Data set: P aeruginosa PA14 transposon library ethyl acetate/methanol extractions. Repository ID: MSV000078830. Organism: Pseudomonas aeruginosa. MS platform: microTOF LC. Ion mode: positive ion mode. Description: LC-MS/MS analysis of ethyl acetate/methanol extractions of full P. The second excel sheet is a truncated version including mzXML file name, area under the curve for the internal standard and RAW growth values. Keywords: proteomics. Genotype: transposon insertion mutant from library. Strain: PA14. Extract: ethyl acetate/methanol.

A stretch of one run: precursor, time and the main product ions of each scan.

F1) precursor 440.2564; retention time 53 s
#1 70.0698 <148>
#2 129.0806 <105>
#3 147.0770 <278>
#4 158.0344 <73>
#5 169.1326 <43>
#6 193.1003 <103>
#7 198.1283 <75>
#8 211.1386 <60>
#9 227.1107 <95>
#10 229.1035 <68>
#11 230.1124 <125>
#12 233.1737 <78>
#13 236.0246 <80>
#14 244.1266 <1000>
#15 245.1306 <241>
#16 246.1290 <73>
#17 311.1469 <70>
#18 353.1570 <98>
#19 362.0527 <50>
#20 371.1819 <50>
#21 374.1476 <50>

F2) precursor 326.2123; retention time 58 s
#1 70.0696 <236>
#2 84.0890 <92>
#3 116.0719 <92>
#4 127.0462 <69>
#5 130.0453 <78>
#6 147.0690 <72>
#7 175.1154 <63>
#8 183.1428 <103>
#9 209.0869 <98>
#10 210.1483 <63>
#11 211.1322 <40>
#12 213.1222 <1000>
#13 214.1290 <118>
#14 215.1397 <78>
#15 216.0475 <55>
#16 222.1235 <86>
#17 257.0983 <86>
#18 276.9163 <63>
#19 302.0942 <55>

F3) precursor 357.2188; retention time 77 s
#1 70.0676 <139>
#2 72.0794 <91>
#3 84.0457 <91>
#4 84.0893 <107>
#5 85.0506 <75>
#6 86.1001 <314>
#7 102.0543 <70>
#8 116.0723 <220>
#9 129.0953 <102>
#10 130.0533 <351>
#11 147.0796 <440>
#12 148.0606 <89>
#13 181.0875 <91>
#14 183.1396 <105>
#15 205.0974 <99>
#16 213.0605 <83>
#17 213.1535 <96>
#18 227.1021 <257>
#19 244.1309 <1000>
#20 245.1328 <217>
#21 282.0857 <80>
#22 303.1043 <78>

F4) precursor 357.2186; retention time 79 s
#1 70.0675 <116>
#2 86.0975 <89>
#3 101.0715 <84>
#4 110.0744 <71>
#5 130.0495 <91>
#6 139.0949 <57>
#7 147.0774 <544>
#8 183.1396 <91>
#9 184.0156 <74>
#10 185.1609 <106>
#11 211.1388 <76>
#12 223.1228 <62>
#13 226.1225 <74>
#14 227.1091 <116>
#15 235.0367 <69>
#16 240.1359 <59>
#17 244.1307 <1000>
#18 245.1328 <79>
#19 246.1392 <64>
#20 301.0325 <67>
#21 311.2259 <64>
#22 317.0441 <59>

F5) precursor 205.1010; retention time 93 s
#1 90.0476 <59>
#2 91.0544 <265>
#3 115.0565 <296>
#4 116.0585 <91>
#5 117.0590 <153>
#6 118.0656 <841>
#7 130.0658 <153>
#8 131.0652 <61>
#9 132.0799 <221>
#10 141.0563 <59>
#11 142.0642 <284>
#12 143.0731 <737>
#13 144.0802 <556>
#14 145.0798 <84>
#15 146.0627 <1000>
#16 147.0673 <157>
#17 159.0924 <200>
#18 170.0615 <387>
#19 171.0654 <108>
#20 188.0677 <239>
#21 189.0735 <84>
#22 196.1058 <84>

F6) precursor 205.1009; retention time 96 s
#1 91.0523 <44>
#2 103.0546 <45>
#3 105.9935 <42>
#4 115.0564 <267>
#5 117.0597 <228>
#6 118.0675 <578>
#7 120.0753 <48>
#8 130.0698 <290>
#9 131.0652 <142>
#10 132.0792 <171>
#11 142.0676 <447>
#12 143.0734 <544>
#13 144.0815 <539>
#14 146.0613 <1000>
#15 147.0654 <147>
#16 159.0956 <305>
#17 160.0809 <78>
#18 170.0611 <488>
#19 171.0668 <55>
#20 185.0718 <48>
#21 188.0715 <180>
#22 189.0822 <131>

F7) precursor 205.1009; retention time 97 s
#1 74.0239 <42>
#2 91.0543 <69>
#3 115.0559 <193>
#4 116.0632 <74>
#5 117.0596 <229>
#6 118.0667 <1000>
#7 119.0674 <55>
#8 120.0821 <43>
#9 130.0661 <186>
#10 131.0650 <42>
#11 132.0821 <201>
#12 133.0794 <36>
#13 140.0510 <65>
#14 142.0652 <178>
#15 143.0733 <290>
#16 144.0800 <213>
#17 145.0752 <41>
#18 146.0617 <456>
#19 147.0651 <54>
#20 159.0895 <58>
#21 160.0760 <49>
#22 170.0583 <59>

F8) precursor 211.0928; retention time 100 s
#1 91.0603 <61>
#2 106.0524 <75>
#3 148.8757 <69>
#4 154.0767 <53>
#5 167.0654 <88>
#6 168.0687 <1000>
#7 169.0708 <237>
#8 179.0648 <51>
#9 182.0747 <96>
#10 183.0927 <723>
#11 184.0900 <213>
#12 193.0822 <99>
#13 196.0636 <795>
#14 197.0713 <296>

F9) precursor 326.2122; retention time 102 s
#1 70.0697 <283>
#2 86.0880 <111>
#3 87.1022 <86>
#4 116.0725 <448>
#5 117.0768 <86>
#6 126.0568 <83>
#7 180.0591 <74>
#8 183.1454 <86>
#9 185.1669 <123>
#10 190.0410 <40>
#11 195.0850 <86>
#12 203.1116 <57>
#13 213.1236 <1000>
#14 214.0193 <57>
#15 214.1319 <109>
#16 226.0548 <69>
#17 226.1507 <63>
#18 229.1473 <60>
#19 244.1624 <94>
#20 304.1475 <57>

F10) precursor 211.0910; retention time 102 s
#1 84.0248 <46>
#2 99.0437 <36>
#3 117.0630 <34>
#4 125.0711 <46>
#5 132.0813 <34>
#6 138.1240 <30>
#7 139.1322 <32>
#8 150.0914 <30>
#9 153.0408 <59>
#10 154.0720 <53>
#11 155.1467 <30>
#12 168.0662 <1000>
#13 169.0763 <75>
#14 181.0768 <86>
#15 182.0822 <103>
#16 183.0927 <415>
#17 184.0999 <82>
#18 192.0650 <89>
#19 193.0733 <47>
#20 196.0649 <389>
#21 197.0717 <201>
#22 202.8755 <53>

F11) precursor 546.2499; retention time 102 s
#1 120.0891 <74>
#2 138.0516 <66>
#3 142.0874 <87>
#4 157.0900 <159>
#5 158.1062 <66>
#6 178.0462 <78>
#7 185.0929 <233>
#8 187.1093 <199>
#9 195.1158 <72>
#10 198.0921 <64>
#11 215.1399 <307>
#12 230.1152 <157>
#13 235.0945 <470>
#14 241.0746 <66>
#15 244.1226 <64>
#16 314.1331 <108>
#17 316.1855 <150>
#18 332.1461 <1000>
#19 333.1440 <159>
#20 370.2363 <64>
#21 409.1828 <81>
#22 420.5037 <81>

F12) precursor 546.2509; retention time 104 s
#1 142.0880 <129>
#2 148.0606 <123>
#3 157.1047 <96>
#4 167.0783 <83>
#5 181.0953 <61>
#6 185.0924 <328>
#7 187.1083 <368>
#8 197.7779 <68>
#9 203.1021 <205>
#10 215.1351 <228>
#11 216.1445 <80>
#12 230.1202 <121>
#13 235.0929 <368>
#14 244.1223 <77>
#15 245.0793 <66>
#16 284.1287 <77>
#17 287.1387 <79>
#18 314.1415 <91>
#19 316.1842 <83>
#20 331.1613 <102>
#21 332.1497 <1000>
#22 333.1463 <220>

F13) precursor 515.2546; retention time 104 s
#1 87.0545 <139>
#2 127.0845 <69>
#3 130.0525 <69>
#4 141.1012 <123>
#5 155.0791 <337>
#6 169.1007 <112>
#7 171.1065 <67>
#8 181.0610 <67>
#9 186.1239 <310>
#10 197.1241 <135>
#11 205.0809 <127>
#12 215.1369 <73>
#13 234.0888 <69>
#14 242.0749 <75>
#15 243.1373 <67>
#16 249.1274 <62>
#17 284.1227 <162>
#18 302.1360 <1000>
#19 303.1388 <156>
#20 337.1461 <119>
#21 391.1027 <71>
#22 440.0711 <79>

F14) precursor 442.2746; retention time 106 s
#1 70.0670 <69>
#2 71.0708 <17>
#3 86.0975 <127>
#4 115.0872 <15>
#5 116.0665 <13>
#6 130.0490 <23>
#7 133.0620 <40>
#8 147.0768 <73>
#9 173.1274 <64>
#10 185.1641 <131>
#11 186.1623 <18>
#12 212.1019 <20>
#13 213.0869 <290>
#14 214.0922 <20>
#15 227.1029 <42>
#16 230.1137 <1000>
#17 231.1183 <115>
#18 232.1154 <26>
#19 233.0719 <41>
#20 244.1291 <241>
#21 319.7386 <14>
#22 329.1845 <14>

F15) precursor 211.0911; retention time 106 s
#1 70.0696 <11>
#2 98.0629 <13>
#3 116.0513 <12>
#4 141.0586 <12>
#5 142.0546 <14>
#6 153.0609 <11>
#7 154.0658 <11>
#8 167.0602 <41>
#9 167.9487 <11>
#10 168.0682 <1000>
#11 169.0688 <125>
#12 179.0625 <11>
#13 181.0756 <70>
#14 182.0844 <91>
#15 183.0922 <543>
#16 184.0961 <55>
#17 192.0677 <18>
#18 193.0760 <15>
#19 196.0641 <477>
#20 197.0695 <163>
#21 198.0687 <14>

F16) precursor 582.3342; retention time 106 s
#1 84.0481 <70>
#2 129.1015 <559>
#3 167.0783 <141>
#4 180.0741 <123>
#5 199.1159 <72>
#6 215.1404 <1000>
#7 217.1450 <83>
#8 240.1296 <377>
#9 244.1290 <94>
#10 245.1625 <68>
#11 326.2109 <94>
#12 330.1370 <87>
#13 343.2278 <324>
#14 344.2359 <111>
#15 348.1546 <72>
#16 350.1795 <81>
#17 351.1725 <196>
#18 368.2036 <104>
#19 436.2352 <87>
#20 465.2350 <151>
#21 485.2345 <100>
#22 560.7089 <89>

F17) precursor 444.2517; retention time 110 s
#1 70.0655 <302>
#2 125.0712 <146>
#3 133.0648 <108>
#4 147.0783 <349>
#5 169.1269 <356>
#6 173.1249 <242>
#7 185.0918 <191>
#8 185.1661 <306>
#9 195.1694 <100>
#10 197.1238 <261>
#11 198.1281 <93>
#12 201.1172 <122>
#13 213.0890 <347>
#14 227.1014 <311>
#15 229.1286 <89>
#16 230.1114 <823>
#17 231.1072 <313>
#18 240.1651 <108>
#19 244.1293 <1000>
#20 245.1307 <299>
#21 283.1031 <89>
#22 284.1122 <93>

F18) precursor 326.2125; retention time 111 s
#1 70.0689 <84>
#2 85.0504 <64>
#3 86.0971 <46>
#4 116.0727 <102>
#5 129.1022 <43>
#6 137.0052 <51>
#7 146.0311 <51>
#8 172.0337 <45>
#9 177.1035 <45>
#10 183.1516 <170>
#11 185.1584 <55>
#12 188.0667 <53>
#13 190.0383 <45>
#14 194.0825 <58>
#15 208.1389 <45>
#16 211.1384 <56>
#17 213.1253 <1000>
#18 214.1259 <106>
#19 229.1540 <146>
#20 250.0947 <41>
#21 256.0913 <98>
#22 304.1366 <41>

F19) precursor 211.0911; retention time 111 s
#1 108.0838 <41>
#2 112.0289 <33>
#3 128.0470 <86>
#4 140.0586 <53>
#5 141.0561 <69>
#6 152.0502 <43>
#7 154.0689 <53>
#8 156.0820 <48>
#9 168.0691 <1000>
#10 179.0654 <112>
#11 180.0678 <43>
#12 181.0750 <124>
#13 182.0844 <79>
#14 183.0909 <690>
#15 184.0883 <43>
#16 184.1623 <36>
#17 193.0694 <47>
#18 196.0616 <645>
#19 197.0669 <223>
#20 198.0888 <74>

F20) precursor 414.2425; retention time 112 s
#1 70.0672 <67>
#2 86.0966 <64>
#3 115.0853 <46>
#4 116.0728 <52>
#5 130.0507 <141>
#6 131.0505 <23>
#7 143.1162 <127>
#8 147.0768 <554>
#9 148.0799 <28>
#10 171.1451 <40>
#11 179.0940 <15>
#12 186.0876 <15>
#13 199.1257 <16>
#14 213.1225 <233>
#15 214.1221 <19>
#16 226.1190 <38>
#17 227.1027 <173>
#18 228.1102 <15>
#19 244.1295 <1000>
#20 245.1333 <89>
#21 306.1122 <16>
#22 392.1378 <20>

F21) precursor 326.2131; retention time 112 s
#1 70.0697 <107>
#2 72.0846 <61>
#3 87.1023 <43>
#4 98.0567 <34>
#5 116.0678 <58>
#6 135.1167 <45>
#7 146.0298 <87>
#8 169.0845 <35>
#9 172.0420 <100>
#10 180.0336 <39>
#11 183.1462 <52>
#12 185.1654 <47>
#13 190.0348 <37>
#14 191.0417 <45>
#15 213.1228 <1000>
#16 214.1325 <60>
#17 215.1399 <76>
#18 221.1178 <42>
#19 229.1611 <46>
#20 273.1111 <42>
#21 279.1379 <49>
#22 284.1228 <37>

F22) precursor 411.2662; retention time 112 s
#1 70.0680 <100>
#2 86.0999 <65>
#3 116.0721 <158>
#4 130.0516 <78>
#5 136.0786 <46>
#6 138.0891 <51>
#7 143.1158 <205>
#8 147.0744 <430>
#9 155.0992 <58>
#10 171.1435 <96>
#11 172.1507 <46>
#12 175.0650 <55>
#13 199.1410 <58>
#14 213.1254 <1000>
#15 214.1251 <123>
#16 227.1014 <203>
#17 229.1535 <56>
#18 244.1290 <722>
#19 245.1246 <88>
#20 246.0587 <58>
#21 315.1169 <56>
#22 330.0334 <48>

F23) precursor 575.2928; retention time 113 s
#1 120.0833 <198>
#2 195.1037 <125>
#3 198.1216 <115>
#4 201.1310 <152>
#5 215.1366 <93>
#6 217.1345 <611>
#7 218.1269 <154>
#8 219.1396 <146>
#9 226.1214 <542>
#10 229.1492 <128>
#11 230.1105 <107>
#12 233.1270 <87>
#13 244.1274 <125>
#14 245.1267 <439>
#15 246.1287 <105>
#16 331.1628 <403>
#17 342.1805 <107>
#18 373.1860 <91>
#19 428.2147 <1000>
#20 429.2183 <208>
#21 459.1830 <154>
#22 470.2306 <97>

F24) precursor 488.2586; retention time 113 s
#1 70.0682 <169>
#2 74.0623 <79>
#3 120.0830 <181>
#4 138.1266 <77>
#5 147.0782 <215>
#6 154.0452 <75>
#7 171.0676 <110>
#8 212.2048 <102>
#9 216.1414 <136>
#10 217.1329 <364>
#11 226.1173 <130>
#12 227.1056 <146>
#13 229.1504 <209>
#14 244.1331 <1000>
#15 245.1274 <215>
#16 258.1319 <75>
#17 259.0953 <114>
#18 295.1306 <75>
#19 341.1841 <620>
#20 342.1853 <94>
#21 373.1763 <98>
#22 392.1666 <73>

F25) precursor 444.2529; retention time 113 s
#1 86.0999 <86>
#2 130.0442 <91>
#3 147.0742 <239>
#4 152.1287 <75>
#5 173.1299 <104>
#6 185.1629 <155>
#7 186.1659 <63>
#8 200.1430 <106>
#9 201.1271 <90>
#10 207.0827 <65>
#11 213.1150 <147>
#12 215.1586 <67>
#13 225.9286 <65>
#14 227.1013 <90>
#15 229.1611 <90>
#16 230.1139 <168>
#17 231.1010 <367>
#18 237.1420 <71>
#19 241.0846 <65>
#20 244.1264 <1000>
#21 245.1300 <73>
#22 310.1556 <69>

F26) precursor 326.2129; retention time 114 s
#1 70.0654 <119>
#2 72.0845 <44>
#3 86.0979 <81>
#4 116.0702 <67>
#5 120.0471 <40>
#6 129.1020 <44>
#7 134.0739 <43>
#8 146.0294 <43>
#9 151.1239 <40>
#10 156.0769 <46>
#11 158.0580 <52>
#12 164.0928 <58>
#13 175.1109 <46>
#14 183.1492 <71>
#15 184.0755 <47>
#16 190.0366 <95>
#17 197.1242 <52>
#18 213.1255 <1000>
#19 214.1169 <74>
#20 215.1353 <142>
#21 229.1523 <177>
#22 276.1742 <44>

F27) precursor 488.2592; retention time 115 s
#1 70.0643 <125>
#2 88.0386 <76>
#3 120.0820 <93>
#4 147.0757 <198>
#5 181.0550 <120>
#6 182.0475 <513>
#7 183.1467 <165>
#8 199.1790 <133>
#9 201.1410 <110>
#10 217.1341 <399>
#11 218.1377 <124>
#12 226.1505 <80>
#13 227.1005 <76>
#14 229.1546 <1000>
#15 241.0843 <141>
#16 244.1307 <620>
#17 245.1273 <217>
#18 246.0548 <80>
#19 341.1821 <481>
#20 342.1896 <82>
#21 456.2776 <87>
#22 470.1886 <80>

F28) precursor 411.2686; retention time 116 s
#1 70.0675 <37>
#2 71.0708 <11>
#3 72.0823 <25>
#4 116.0718 <114>
#5 117.0767 <16>
#6 169.1325 <13>
#7 171.1496 <104>
#8 197.1242 <14>
#9 199.1430 <27>
#10 213.1252 <1000>
#11 214.1279 <93>

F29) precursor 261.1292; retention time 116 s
#1 69.9843 <77>
#2 91.0542 <157>
#3 95.0629 <60>
#4 98.0610 <211>
#5 107.0506 <1000>
#6 110.0607 <66>
#7 119.0505 <134>
#8 120.0820 <105>
#9 126.0925 <97>
#10 135.9402 <57>
#11 136.0717 <205>
#12 137.0796 <142>
#13 147.0421 <85>
#14 154.0711 <228>
#15 155.0820 <322>
#16 179.1194 <71>
#17 188.1102 <60>
#18 208.1386 <68>
#19 233.1398 <60>
#20 234.1475 <97>
#21 244.0925 <68>
#22 261.1307 <68>

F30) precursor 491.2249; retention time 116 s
#1 120.0832 <239>
#2 143.1197 <80>
#3 147.0717 <100>
#4 171.0756 <295>
#5 176.0382 <91>
#6 182.0450 <698>
#7 199.0790 <145>
#8 217.1353 <289>
#9 226.1218 <85>
#10 227.0989 <186>
#11 229.1543 <1000>
#12 230.1611 <91>
#13 231.1529 <128>
#14 244.1310 <302>
#15 245.1307 <152>
#16 246.0473 <172>
#17 262.1927 <89>
#18 263.0670 <147>
#19 268.1299 <93>
#20 341.1772 <388>
#21 342.1845 <117>
#22 477.7656 <80>
